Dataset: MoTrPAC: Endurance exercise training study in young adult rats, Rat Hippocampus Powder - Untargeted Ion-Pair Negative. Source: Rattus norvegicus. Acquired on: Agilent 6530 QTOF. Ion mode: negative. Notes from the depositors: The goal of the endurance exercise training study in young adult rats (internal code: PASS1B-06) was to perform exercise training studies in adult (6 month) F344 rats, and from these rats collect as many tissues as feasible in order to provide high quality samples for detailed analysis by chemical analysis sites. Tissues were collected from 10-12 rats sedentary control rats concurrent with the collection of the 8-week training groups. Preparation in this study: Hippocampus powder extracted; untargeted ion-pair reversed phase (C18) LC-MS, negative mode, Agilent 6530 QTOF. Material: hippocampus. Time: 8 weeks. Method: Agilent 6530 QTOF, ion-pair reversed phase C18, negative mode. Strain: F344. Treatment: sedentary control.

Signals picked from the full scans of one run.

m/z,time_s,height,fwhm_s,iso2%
687.107,630,6.9e3,8,-
810.121,630,5.2e3,5,-
462.067,631,1.9e4,7,5
484.048,632,1.6e4,7,-
947.121,632,6.5e3,6,16
925.140,632,5.4e3,6,13
969.103,632,4.9e3,6,17
691.275,633,5.4e4,5,13
408.130,633,1.4e4,7,-
713.257,633,7.8e3,5,-
345.134,633,7.7e3,7,-
852.172,633,7.0e3,6,21
427.137,633,5.8e3,8,-
430.112,634,6.2e3,6,-
579.027,638,2.2e4,7,5
601.009,638,6.7e3,7,-
686.141,640,1.1e4,7,13
146.966,642,1.2e4,14,-
784.150,643,3.1e4,7,10
806.131,643,9.5e3,7,13
991.209,644,1.8e4,7,23
1013.191,644,8.8e3,7,21
663.114,649,1.8e4,5,7
320.063,649,1.2e4,6,-
685.096,649,7.3e3,5,-
849.040,651,1.1e4,7,11
871.021,651,5.9e3,7,14
505.988,652,2.0e4,9,6
527.970,652,7.2e3,8,-
130.944,672,6.3e3,47,-
1124.087,676,7.9e3,10,26
1159.102,676,6.7e3,9,24
1071.176,677,9.5e4,7,20
1093.157,678,3.9e4,8,21
1115.139,678,1.7e4,8,28
1137.121,678,9.6e3,9,23
326.193,679,1.6e4,42,-
124.984,679,1.1e4,53,-
766.106,682,1.1e5,6,11
788.088,682,3.5e4,7,11
895.047,682,1.1e4,7,14
873.066,682,1.0e4,7,15
810.070,683,1.0e4,7,12
1065.002,683,5.3e3,7,14
808.117,688,4.4e3,8,-
212.979,701,4.5e3,7,-
402.298,715,7.3e3,10,-
399.323,715,6.9e3,9,-
473.217,808,5.8e4,6,5
59.014,808,1.3e4,7,-
558.327,808,5.7e3,6,-
447.135,814,7.0e3,6,-
448.174,818,7.4e3,6,-
537.343,824,5.7e3,7,-
542.334,826,3.2e5,8,7
539.359,826,2.6e5,8,8
61.989,826,1.2e5,9,-
1019.704,826,1.5e4,5,25
146.965,826,1.2e4,74,-
621.361,826,6.0e3,5,-
515.315,826,5.3e3,7,47
838.542,826,4.7e3,7,-
141.017,826,4.5e3,7,-
525.344,826,4.4e3,7,-
996.740,840,4.7e3,22,-
980.017,842,2.8e5,4,4
1041.042,842,6.9e3,6,-
982.991,843,2.5e5,5,4
1081.718,846,4.6e3,21,-
470.250,855,1.5e4,22,-
654.402,855,6.0e3,7,-
265.141,861,6.9e4,7,6
529.338,861,3.4e4,8,-
350.118,862,1.1e4,7,-
520.070,862,6.4e3,6,-
531.343,862,5.2e3,5,-
979.999,863,2.2e4,7,-
435.094,863,6.3e3,7,-
471.253,863,4.9e3,22,-
774.997,863,4.8e3,7,-
297.147,866,4.3e4,9,-
561.345,866,1.5e4,9,17
382.123,866,9.0e3,8,9
637.049,866,6.0e3,9,14
467.098,866,5.8e3,10,-
806.999,866,5.0e3,7,-
552.074,867,5.2e3,9,-
722.025,867,4.9e3,9,-
309.168,875,4.6e3,7,-
481.291,876,5.2e3,6,-
905.998,876,4.6e3,12,26
389.304,876,4.6e3,29,-
566.093,877,8.6e3,11,-
279.159,877,7.6e3,7,-
572.300,877,5.0e3,26,-
311.164,878,1.4e5,10,-
481.117,878,1.2e4,10,-
651.070,878,8.3e3,11,15
393.166,878,7.6e3,9,-
496.293,878,5.5e3,4,-
821.019,878,5.2e3,8,19
361.182,879,9.8e3,6,-
301.163,879,9.2e3,5,-
575.366,880,3.7e4,10,13
421.222,880,1.5e4,6,-
396.144,881,2.2e4,4,-
645.318,881,7.0e3,8,19
808.589,882,7.4e3,26,-
481.255,882,4.5e3,6,-
643.285,883,1.7e4,6,-
953.437,883,6.5e3,8,-
931.455,883,5.0e3,6,-
619.284,884,3.3e5,6,7
704.260,884,4.8e4,8,10
701.285,884,2.1e4,6,-
789.240,885,1.8e4,7,10
874.217,885,1.1e4,6,-
959.193,885,7.3e3,6,17
1044.171,885,5.5e3,6,23
786.265,885,4.9e3,6,-
568.266,886,1.1e5,7,-
653.244,886,2.1e4,7,8
675.225,886,8.7e3,8,-
590.248,886,7.4e3,4,-
1188.560,886,5.8e3,5,-
760.202,886,5.7e3,8,-
544.275,887,6.0e3,10,-
532.274,888,4.5e3,5,-
326.166,890,3.2e4,12,-
589.345,890,2.8e4,8,-
982.917,890,1.8e4,12,-
293.157,890,9.4e3,5,-
327.164,890,8.1e3,9,-
59.011,892,5.4e3,12,-
410.132,893,1.6e4,9,-
590.348,893,9.8e3,8,-
495.102,893,8.5e3,8,-
665.045,893,5.3e3,8,-
124.976,894,1.0e4,12,-
407.157,894,6.5e3,9,-
580.074,894,5.7e3,9,-
850.405,895,8.9e3,8,22
972.298,895,8.3e3,5,19
864.122,895,7.4e3,5,-
872.387,895,4.4e3,9,28
1049.506,896,6.0e3,8,-
524.239,897,1.2e5,8,6
629.274,897,2.8e4,7,11
626.300,897,2.7e4,7,9
609.210,897,2.4e4,11,-
606.237,897,1.3e4,8,-
694.182,897,1.1e4,8,-
779.152,897,7.1e3,12,-
483.237,897,6.4e3,7,-
1049.484,897,5.7e3,7,-
1025.486,897,4.7e3,7,-
500.241,898,6.3e4,6,6
585.212,898,1.3e4,6,-
1067.530,898,7.7e3,6,33
670.183,898,6.5e3,6,-
582.238,898,6.4e3,6,-
607.279,898,5.1e3,8,-
603.350,902,1.3e4,4,-
339.200,903,3.8e4,5,-
581.321,903,7.6e3,5,-
594.267,903,5.1e3,6,-
483.273,904,1.1e4,5,10
597.304,905,1.9e4,5,13
59.014,905,4.7e3,5,-
698.286,906,1.6e5,4,10
695.311,906,1.4e5,4,11
61.989,906,1.0e5,5,-
980.016,906,2.1e4,5,-
808.597,906,6.3e3,5,-
311.169,906,5.5e3,5,-
554.304,909,4.8e4,8,6
526.297,913,4.8e3,5,-
524.319,914,9.8e3,6,-
255.233,914,6.9e3,6,-
546.303,914,5.7e3,5,-
583.337,915,6.2e4,5,7
581.366,915,1.5e4,6,-
544.327,915,1.2e4,6,-
668.315,915,1.0e4,6,-
753.291,915,6.2e3,6,-
687.383,915,5.4e3,7,-
838.270,915,5.3e3,6,-
662.366,916,5.1e3,6,-
452.279,917,2.5e4,6,5
537.257,917,4.6e3,6,-
947.610,918,6.1e3,6,23
557.322,919,2.7e5,8,6
554.347,919,2.7e5,8,6
1052.653,919,4.8e4,7,17
146.966,919,3.1e4,25,-
636.350,919,2.4e4,8,8
982.991,919,1.9e4,139,-
1137.631,919,1.8e4,7,22
812.254,919,1.8e4,10,9
1049.678,919,1.4e4,5,19
